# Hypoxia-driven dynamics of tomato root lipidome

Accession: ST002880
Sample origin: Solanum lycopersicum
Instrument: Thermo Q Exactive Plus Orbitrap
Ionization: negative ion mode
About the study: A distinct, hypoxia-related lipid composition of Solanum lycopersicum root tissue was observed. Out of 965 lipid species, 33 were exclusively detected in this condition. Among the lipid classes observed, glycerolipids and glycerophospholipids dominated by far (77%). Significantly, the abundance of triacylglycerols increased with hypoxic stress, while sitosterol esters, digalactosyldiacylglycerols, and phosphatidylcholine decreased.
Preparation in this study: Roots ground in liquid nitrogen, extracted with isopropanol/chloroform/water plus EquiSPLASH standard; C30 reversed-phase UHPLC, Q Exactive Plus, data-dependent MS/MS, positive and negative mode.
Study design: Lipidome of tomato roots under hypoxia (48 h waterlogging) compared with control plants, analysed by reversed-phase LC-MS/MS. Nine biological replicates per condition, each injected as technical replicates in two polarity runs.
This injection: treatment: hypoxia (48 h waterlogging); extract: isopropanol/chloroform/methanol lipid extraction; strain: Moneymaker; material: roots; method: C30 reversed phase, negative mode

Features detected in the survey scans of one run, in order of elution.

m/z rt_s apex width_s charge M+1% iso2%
158.9812 1108 1.1e5 32 - - -
324.7947 1108 5.4e4 39 - - -
113.0239 1110 1.8e5 34 - - -
461.4002 1110 1.6e5 11 1 45 -
156.8938 1110 1.5e5 53 - - -
115.9151 1110 9.6e4 35 - - -
194.8825 1110 5.7e4 13 - - -
116.9317 1110 5.4e4 15 - - -
144.9289 1110 5.2e4 8 - - -
116.8868 1110 5.1e4 29 - - -
828.5762 1111 4.1e5 13 1 52 13
112.9800 1111 1.9e5 11 - - -
842.5895 1111 1.5e5 13 1 60 -
206.8827 1111 1.2e5 16 - - -
257.9084 1111 9.5e4 39 - - -
112.9909 1111 6.0e4 31 - - -
744.5554 1115 3.8e5 11 1 34 10
158.8921 1115 8.2e4 21 - - -
824.5808 1115 5.1e4 13 1 58 -
782.5703 1116 7.2e4 11 1 43 -
341.8573 1121 3.1e5 45 - - -
332.8265 1121 2.0e5 39 - - -
334.8236 1121 5.9e4 35 - - -
846.6228 1123 1.1e5 14 1 59 -
248.9603 1124 1.1e5 32 - - -
127.0387 1124 1.0e5 18 - - -
331.8287 1124 7.3e4 35 - - -
274.8959 1124 6.6e4 32 - - -
844.6520 1126 2.1e5 10 1 60 16
112.9882 1126 2.0e5 66 - - -
242.9056 1126 5.3e4 31 - - -
144.9284 1128 6.9e4 10 - - -
927.7190 1128 6.4e4 10 1 71 -
116.9312 1128 5.2e4 10 - - -
609.5576 1129 4.0e5 10 1 41 7
677.5447 1129 1.3e5 8 1 46 -
723.5346 1129 1.2e5 10 1 60 -
112.9448 1131 1.9e5 37 - - -
322.7976 1131 7.4e4 40 - - -
874.6627 1132 2.8e5 16 1 62 -
303.8984 1132 1.5e5 40 - - -
765.5291 1132 1.3e5 8 1 65 -
101.9400 1132 1.1e5 151 - - -
158.9811 1132 1.1e5 29 - - -
115.8785 1132 1.0e5 18 - - -
144.8661 1132 6.7e4 16 - - -
117.9177 1134 4.7e5 24 - - -
146.9222 1137 2.8e5 45 - - -
113.0227 1137 2.7e5 42 - - -
112.9800 1137 2.0e5 26 - - -
280.8983 1137 5.0e4 29 - - -
782.5704 1139 2.2e5 11 1 40 15
210.8481 1139 6.2e4 74 - - -
695.5279 1139 5.5e4 8 - - -
135.8936 1140 9.3e4 29 - - -
116.9314 1142 6.0e4 6 - - -
116.9690 1142 5.4e4 10 - - -
946.6906 1144 3.6e5 10 1 59 18
728.5235 1144 8.3e4 11 1 51 -
216.8533 1145 2.8e5 8 - - -
113.0237 1145 2.5e5 11 - - -
112.9800 1145 1.9e5 8 - - -
158.9675 1145 1.4e5 56 - - -
849.5881 1145 1.3e5 11 1 41 -
115.9150 1145 1.2e5 26 - - -
159.0392 1145 1.1e5 18 - - -
127.0388 1145 1.1e5 48 - - -
956.6132 1145 1.1e5 10 1 54 -
115.9594 1145 1.1e5 34 - - -
112.9911 1145 5.2e4 46 - - -
796.5862 1147 1.0e5 13 1 60 -
115.9154 1147 7.9e4 18 - - -
910.6243 1147 6.3e4 11 1 64 -
176.9123 1148 1.2e5 18 - - -
114.9885 1150 1.6e5 299 - - -
158.9687 1150 1.2e5 6 - - -
158.9092 1150 8.5e4 111 - - -
113.0229 1153 2.8e5 21 - - -
112.9975 1153 7.3e4 14 - - -
112.9800 1155 1.9e5 11 - - -
239.0594 1155 9.0e4 14 - - -
919.4999 1155 5.8e4 8 1 60 -
165.0399 1156 7.5e4 13 - - -
223.0278 1156 5.3e4 13 - - -
668.5838 1158 1.0e5 11 1 45 -
313.0786 1158 1.0e5 11 - - -
112.9976 1158 7.8e4 21 - - -
736.5707 1158 6.5e4 8 1 47 -
144.8652 1160 6.7e4 96 - - -
117.9177 1161 4.3e5 11 - - -
116.9315 1161 5.1e4 11 - - -
868.6075 1164 9.3e4 10 1 44 -
130.9277 1166 3.1e5 119 - - -
199.8504 1166 1.8e5 66 - - -
201.8584 1166 1.6e5 16 - - -
210.9159 1166 1.4e5 80 - - -
334.8547 1166 1.4e5 71 - - -
228.9054 1166 1.4e5 75 - - -
160.9900 1166 1.3e5 27 - - -
256.9061 1166 1.2e5 24 - - -
